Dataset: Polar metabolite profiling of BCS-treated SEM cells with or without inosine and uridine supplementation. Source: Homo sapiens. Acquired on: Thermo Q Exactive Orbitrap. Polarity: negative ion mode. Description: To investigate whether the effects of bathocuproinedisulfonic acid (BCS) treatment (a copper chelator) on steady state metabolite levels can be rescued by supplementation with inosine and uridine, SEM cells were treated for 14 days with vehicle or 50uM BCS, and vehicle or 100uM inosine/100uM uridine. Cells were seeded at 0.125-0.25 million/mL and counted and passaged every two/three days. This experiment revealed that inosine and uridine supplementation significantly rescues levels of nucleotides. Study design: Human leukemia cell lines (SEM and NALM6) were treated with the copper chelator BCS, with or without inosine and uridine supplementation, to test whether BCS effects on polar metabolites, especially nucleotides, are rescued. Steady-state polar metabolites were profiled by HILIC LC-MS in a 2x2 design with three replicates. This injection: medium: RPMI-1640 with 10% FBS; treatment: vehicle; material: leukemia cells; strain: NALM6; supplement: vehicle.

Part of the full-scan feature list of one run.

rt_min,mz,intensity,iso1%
9.67,156.031,1.1e5,-
9.67,393.067,9.3e4,-
9.67,174.948,7.4e4,-
9.69,578.960,6.3e5,-
9.69,407.083,2.7e5,-
9.69,291.036,2.1e5,-
9.69,278.998,1.5e5,-
9.69,492.941,1.4e5,-
9.69,335.976,1.2e5,-
9.69,205.036,1.1e5,-
9.69,228.052,9.0e4,-
9.69,866.128,8.9e4,-
9.71,364.041,2.5e5,-
9.71,410.988,2.2e5,-
9.71,382.052,2.1e5,78
9.71,364.053,2.1e5,-
9.71,116.984,1.7e5,-
9.71,122.992,1.6e5,-
9.71,193.008,1.1e5,-
9.71,431.083,1.1e5,-
9.71,172.959,9.7e4,-
9.72,397.032,2.8e5,-
9.72,229.036,1.5e5,-
9.72,379.965,1.1e5,-
9.72,494.083,1.1e5,-
9.72,132.032,9.0e4,-
9.72,362.052,8.8e4,-
9.72,118.006,8.8e4,-
9.72,405.048,8.1e4,-
9.72,336.327,8.0e4,-
9.74,369.031,3.6e5,-
9.74,133.009,2.6e5,-
9.74,279.072,1.7e5,-
9.74,367.973,1.5e5,-
9.74,489.993,1.4e5,-
9.74,202.036,1.4e5,-
9.74,491.048,1.2e5,-
9.74,171.140,9.5e4,-
9.74,153.993,9.2e4,-
9.76,394.031,1.7e6,-
